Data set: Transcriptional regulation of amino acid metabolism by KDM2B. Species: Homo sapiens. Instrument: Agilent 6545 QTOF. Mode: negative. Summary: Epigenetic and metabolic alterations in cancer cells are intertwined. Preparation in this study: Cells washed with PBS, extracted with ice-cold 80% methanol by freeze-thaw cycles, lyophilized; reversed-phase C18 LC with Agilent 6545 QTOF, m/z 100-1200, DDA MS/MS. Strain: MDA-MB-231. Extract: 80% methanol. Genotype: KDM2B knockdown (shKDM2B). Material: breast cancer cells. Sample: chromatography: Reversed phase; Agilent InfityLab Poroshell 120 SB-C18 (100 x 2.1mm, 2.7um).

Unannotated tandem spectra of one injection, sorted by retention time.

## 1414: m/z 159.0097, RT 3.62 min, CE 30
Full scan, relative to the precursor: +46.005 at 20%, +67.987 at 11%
61.987 ... 1
75.007 ... 1
89.964 ... 1
97.064 ... 2
100.008 ... 8
101.004 ... 18
102.988 ... 2
130.983 ... 8
131.985 ... 2
159.010 ... 100

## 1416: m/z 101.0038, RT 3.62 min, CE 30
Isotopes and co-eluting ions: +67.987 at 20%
50.438 ... 5
57.033 ... 7
64.474 ... 5
71.649 ... 13
85.895 ... 5
89.225 ... 5
90.658 ... 6
101.004 ... 100

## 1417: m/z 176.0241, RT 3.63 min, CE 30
75.007 ... 4
78.958 ... 40
92.995 ... 3
100.008 ... 31
101.004 ... 100
131.014 ... 7
133.029 ... 4
145.029 ... 9
146.026 ... 55
146.960 ... 30
158.925 ... 14
174.009 ... 7

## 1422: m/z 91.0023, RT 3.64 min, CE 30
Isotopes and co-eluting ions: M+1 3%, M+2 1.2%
61.906 ... 95
76.980 ... 87
86.986 ... 100

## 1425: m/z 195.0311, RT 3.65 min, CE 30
61.009 ... 4
89.003 ... 7
130.991 ... 6
160.840 ... 100

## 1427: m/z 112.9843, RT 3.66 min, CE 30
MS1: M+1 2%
68.994 ... 100
112.984 ... 6

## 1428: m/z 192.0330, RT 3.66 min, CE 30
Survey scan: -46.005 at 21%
71.012 ... 4
72.992 ... 4
87.924 ... 5
89.004 ... 5
90.932 ... 11
102.947 ... 34
103.948 ... 3
111.007 ... 4
114.055 ... 100
115.059 ... 4
116.999 ... 3
147.008 ... 15
158.045 ... 7
160.840 ... 4
192.032 ... 6

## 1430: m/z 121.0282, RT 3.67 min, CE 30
53.069 ... 3
60.388 ... 3
71.677 ... 6
73.510 ... 3
106.850 ... 3
121.028 ... 100

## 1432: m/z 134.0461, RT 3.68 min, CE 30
61.465 ... 6
72.304 ... 10
107.035 ... 12
110.942 ... 7
134.047 ... 100

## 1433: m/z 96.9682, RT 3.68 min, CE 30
78.957 ... 100

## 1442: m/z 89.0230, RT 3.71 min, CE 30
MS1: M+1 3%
64.946 ... 1
71.012 ... 3
73.031 ... 1
87.007 ... 2
89.023 ... 100

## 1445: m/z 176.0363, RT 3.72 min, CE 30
75.007 ... 4
78.957 ... 36
92.995 ... 3
100.008 ... 25
101.004 ... 100
131.014 ... 7
133.031 ... 3
145.029 ... 4
146.026 ... 44
146.959 ... 11
158.925 ... 14
174.009 ... 3
176.034 ... 8

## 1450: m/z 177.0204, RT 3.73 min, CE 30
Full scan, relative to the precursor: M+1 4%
78.957 ... 45
92.995 ... 3
100.008 ... 14
101.004 ... 100
113.001 ... 4
131.015 ... 5
133.029 ... 4
141.868 ... 9
146.026 ... 26
158.925 ... 18
175.004 ... 20

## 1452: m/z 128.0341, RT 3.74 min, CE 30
50.226 ... 20
71.666 ... 49
77.657 ... 25
128.034 ... 100

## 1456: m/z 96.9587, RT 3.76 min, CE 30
78.957 ... 100
79.956 ... 4
96.958 ... 89

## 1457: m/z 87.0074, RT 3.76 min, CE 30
70.956 ... 36
73.512 ... 15
84.280 ... 15
87.008 ... 100

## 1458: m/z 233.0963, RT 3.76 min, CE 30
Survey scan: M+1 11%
58.993 ... 3
87.007 ... 3
101.004 ... 8
102.004 ... 8
103.001 ... 9
146.063 ... 6
155.118 ... 100
156.121 ... 4
187.871 ... 11
189.022 ... 4
189.867 ... 6
190.019 ... 6
218.846 ... 3
224.847 ... 4

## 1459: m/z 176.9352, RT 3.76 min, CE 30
78.957 ... 36
100.008 ... 13
101.004 ... 100
131.015 ... 7
133.030 ... 4
141.867 ... 8
146.026 ... 25
158.925 ... 10
175.004 ... 19
176.935 ... 18

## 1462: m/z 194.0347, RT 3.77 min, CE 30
61.009 ... 38
63.943 ... 7
88.008 ... 19
89.003 ... 64
90.932 ... 24
92.928 ... 13
96.968 ... 12
116.002 ... 8
116.998 ... 35
118.030 ... 10
130.991 ... 58
134.025 ... 14
146.026 ... 19
158.845 ... 100
160.840 ... 14
162.838 ... 9
164.037 ... 18
190.999 ... 22
192.020 ... 9

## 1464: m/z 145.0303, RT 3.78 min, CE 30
63.969 ... 4
87.024 ... 22
101.004 ... 17
145.030 ... 100

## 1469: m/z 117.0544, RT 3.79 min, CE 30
59.012 ... 100
73.028 ... 86
117.055 ... 67

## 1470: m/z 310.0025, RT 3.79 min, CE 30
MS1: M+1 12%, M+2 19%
72.937 ... 4
87.924 ... 6
103.919 ... 18
105.934 ... 3
118.065 ... 5
127.942 ... 7
146.081 ... 8
164.071 ... 4
171.933 ... 11
217.118 ... 3
220.008 ... 100
221.008 ... 8
238.018 ... 24
263.997 ... 31
282.010 ... 37

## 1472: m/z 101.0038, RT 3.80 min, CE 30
57.033 ... 5
71.951 ... 11
101.004 ... 100

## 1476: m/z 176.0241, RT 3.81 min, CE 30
72.992 ... 4
78.957 ... 34
92.995 ... 3
100.008 ... 31
101.004 ... 100
113.001 ... 4
131.015 ... 9
133.031 ... 4
145.029 ... 7
146.026 ... 52
146.961 ... 18
158.925 ... 12
174.009 ... 6

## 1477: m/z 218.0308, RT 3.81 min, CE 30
69.925 ... 6
72.992 ... 1
86.009 ... 2
87.005 ... 5
101.004 ... 5
102.912 ... 1
109.854 ... 1
112.984 ... 5
130.086 ... 1
131.012 ... 2
135.004 ... 1
158.207 ... 1
161.853 ... 1
173.025 ... 1
187.109 ... 3
198.982 ... 1
201.016 ... 2
218.031 ... 100

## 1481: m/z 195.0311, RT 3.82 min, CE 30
61.009 ... 51
75.007 ... 19
88.008 ... 12
89.003 ... 100
92.928 ... 11
116.999 ... 55
119.014 ... 14
130.991 ... 100
134.026 ... 9
146.026 ... 14
148.994 ... 8
152.070 ... 22
160.841 ... 40
190.999 ... 35
193.016 ... 48
195.030 ... 26

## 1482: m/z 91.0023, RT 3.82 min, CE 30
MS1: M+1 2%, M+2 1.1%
62.732 ... 39
68.195 ... 38
70.504 ... 100
81.755 ... 38

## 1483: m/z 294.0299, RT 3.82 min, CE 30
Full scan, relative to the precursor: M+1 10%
89.947 ... 4
97.896 ... 4
118.898 ... 4
127.966 ... 17
147.044 ... 14
159.187 ... 4
164.071 ... 84
173.972 ... 100
220.989 ... 4
238.091 ... 4
246.027 ... 5
255.966 ... 6
294.028 ... 56

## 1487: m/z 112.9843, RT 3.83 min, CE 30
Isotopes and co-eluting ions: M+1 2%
68.994 ... 100
112.984 ... 6

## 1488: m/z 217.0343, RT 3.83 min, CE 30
86.009 ... 8
87.006 ... 4
101.005 ... 4
111.007 ... 3
112.984 ... 4
130.015 ... 3
131.012 ... 2
187.109 ... 3
217.033 ... 100

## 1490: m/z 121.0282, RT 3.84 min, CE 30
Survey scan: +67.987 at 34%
54.366 ... 4
71.676 ... 3
73.162 ... 3
73.941 ... 3
121.028 ... 100

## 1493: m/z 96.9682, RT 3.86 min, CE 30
78.957 ... 100
79.956 ... 4

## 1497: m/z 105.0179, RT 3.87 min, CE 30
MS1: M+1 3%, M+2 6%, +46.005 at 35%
53.486 ... 11
55.206 ... 12
59.012 ... 15
65.279 ... 12
71.338 ... 26
72.992 ... 37
73.872 ... 11
78.296 ... 12
105.018 ... 100

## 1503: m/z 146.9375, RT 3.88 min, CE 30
54.511 ... 53
77.115 ... 51
77.478 ... 49
78.983 ... 59
80.912 ... 49
102.947 ... 100
121.806 ... 51

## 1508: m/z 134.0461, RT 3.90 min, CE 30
63.038 ... 7
80.886 ... 7
107.035 ... 10
122.074 ... 6
134.047 ... 100

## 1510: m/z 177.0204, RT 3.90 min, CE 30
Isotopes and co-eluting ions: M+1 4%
78.957 ... 37
92.995 ... 4
100.008 ... 14
101.004 ... 100
113.001 ... 5
131.016 ... 6
133.029 ... 4
141.867 ... 8
146.026 ... 26
158.924 ... 12
175.004 ... 21

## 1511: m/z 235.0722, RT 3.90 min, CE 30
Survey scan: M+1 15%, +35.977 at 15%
58.993 ... 6
72.007 ... 13
87.924 ... 11
102.004 ... 6
103.000 ... 21
103.919 ... 26
128.050 ... 5
130.065 ... 65
131.068 ... 4
144.044 ... 12
146.059 ... 18
146.937 ... 10
159.007 ... 5
174.055 ... 100
175.059 ... 6
190.051 ... 45
191.014 ... 6
217.998 ... 5

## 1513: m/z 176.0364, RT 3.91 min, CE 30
78.957 ... 32
100.008 ... 26
101.004 ... 100
113.001 ... 3
131.014 ... 7
133.029 ... 3
145.030 ... 4
146.026 ... 45
146.959 ... 9
158.925 ... 12
174.009 ... 5
176.035 ... 7

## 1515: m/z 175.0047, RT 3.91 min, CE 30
72.992 ... 4
75.007 ... 4
100.008 ... 24
101.004 ... 36
118.965 ... 9
130.065 ... 3
130.943 ... 9
145.029 ... 12
146.026 ... 35
146.959 ... 100

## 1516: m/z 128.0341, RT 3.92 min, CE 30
51.174 ... 19
52.598 ... 21
72.938 ... 23
85.641 ... 21
104.267 ... 21
109.029 ... 21
128.034 ... 100

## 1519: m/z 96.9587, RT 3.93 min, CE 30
78.957 ... 99
79.956 ... 4
96.958 ... 100

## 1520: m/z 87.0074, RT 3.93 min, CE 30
60.427 ... 21
87.008 ... 100

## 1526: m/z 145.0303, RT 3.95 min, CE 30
69.887 ... 5
87.024 ... 22
101.004 ... 19
145.030 ... 100

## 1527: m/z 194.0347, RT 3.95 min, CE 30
61.009 ... 30
71.044 ... 19
88.008 ... 13
89.003 ... 69
90.932 ... 21
92.927 ... 34
116.002 ... 9
116.999 ... 31
130.991 ... 51
134.026 ... 10
146.026 ... 15
147.010 ... 9
158.845 ... 100
160.842 ... 11
162.838 ... 24
164.037 ... 14
190.999 ... 22
192.020 ... 7

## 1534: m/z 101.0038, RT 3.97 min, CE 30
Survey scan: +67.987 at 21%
52.006 ... 5
53.773 ... 5
57.033 ... 7
72.175 ... 7
101.004 ... 100

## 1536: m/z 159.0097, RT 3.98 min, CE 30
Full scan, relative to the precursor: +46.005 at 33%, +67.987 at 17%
57.033 ... 10
59.012 ... 4
70.881 ... 1
71.949 ... 3
97.064 ... 26
100.007 ... 9
101.004 ... 20
102.987 ... 5
113.989 ... 1
114.987 ... 2
127.870 ... 2
129.868 ... 2
130.982 ... 11
141.867 ... 3
142.015 ... 2
159.010 ... 100

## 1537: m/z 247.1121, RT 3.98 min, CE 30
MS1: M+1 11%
94.017 ... 3
101.004 ... 4
121.018 ... 3
141.103 ... 7
148.043 ... 14
155.118 ... 20
185.874 ... 3
199.108 ... 67
200.111 ... 6
202.020 ... 5
203.122 ... 7
218.031 ... 4
247.113 ... 100

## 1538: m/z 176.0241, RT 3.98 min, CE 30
75.007 ... 4
78.957 ... 33
100.008 ... 27
101.004 ... 100
117.035 ... 3
118.965 ... 4
131.015 ... 6
145.030 ... 6
146.026 ... 49
146.961 ... 30
158.925 ... 11
174.010 ... 6

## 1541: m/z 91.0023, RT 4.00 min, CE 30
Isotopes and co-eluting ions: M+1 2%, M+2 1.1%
50.539 ... 36
51.088 ... 39
71.372 ... 100
74.728 ... 40

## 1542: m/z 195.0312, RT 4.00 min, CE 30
89.003 ... 6
130.991 ... 6
160.840 ... 100

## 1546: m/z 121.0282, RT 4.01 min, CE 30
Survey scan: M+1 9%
58.993 ... 3
61.494 ... 3
68.167 ... 3
71.858 ... 6
97.530 ... 3
121.028 ... 100

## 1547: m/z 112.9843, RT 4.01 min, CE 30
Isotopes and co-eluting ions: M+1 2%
68.994 ... 100
112.985 ... 4

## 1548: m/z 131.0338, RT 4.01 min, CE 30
52.042 ... 14
55.936 ... 14
87.044 ... 100
105.024 ... 16
131.034 ... 24

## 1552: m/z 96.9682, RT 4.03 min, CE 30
78.957 ... 100
79.956 ... 3

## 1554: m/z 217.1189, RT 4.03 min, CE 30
127.870 ... 4
130.086 ... 31
143.118 ... 7
159.858 ... 7
187.109 ... 100
188.113 ... 7
217.118 ... 35

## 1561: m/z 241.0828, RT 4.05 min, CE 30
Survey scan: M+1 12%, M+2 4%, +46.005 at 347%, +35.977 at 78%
72.065 ... 30
78.957 ... 40
84.014 ... 18
125.034 ... 31
147.010 ... 22
151.051 ... 27
157.008 ... 30
180.992 ... 17
212.913 ... 26
241.083 ... 100

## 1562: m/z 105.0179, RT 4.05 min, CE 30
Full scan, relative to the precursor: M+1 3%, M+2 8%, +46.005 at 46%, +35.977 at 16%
59.012 ... 16
65.069 ... 11
72.992 ... 65
105.018 ... 100

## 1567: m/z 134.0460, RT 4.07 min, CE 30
52.744 ... 5
62.289 ... 5
63.723 ... 5
64.684 ... 5
71.315 ... 10
92.023 ... 5
107.035 ... 8
128.373 ... 5
134.047 ... 100

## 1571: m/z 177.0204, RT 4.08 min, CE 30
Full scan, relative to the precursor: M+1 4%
78.957 ... 31
92.995 ... 3
100.008 ... 11
101.004 ... 100
113.001 ... 4
131.014 ... 5
133.031 ... 3
141.867 ... 13
146.026 ... 20
158.925 ... 14
175.004 ... 20

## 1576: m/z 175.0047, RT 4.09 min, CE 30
72.992 ... 3
75.007 ... 4
100.007 ... 21
101.004 ... 35
118.965 ... 8
130.943 ... 7
145.028 ... 11
146.026 ... 26
146.959 ... 100
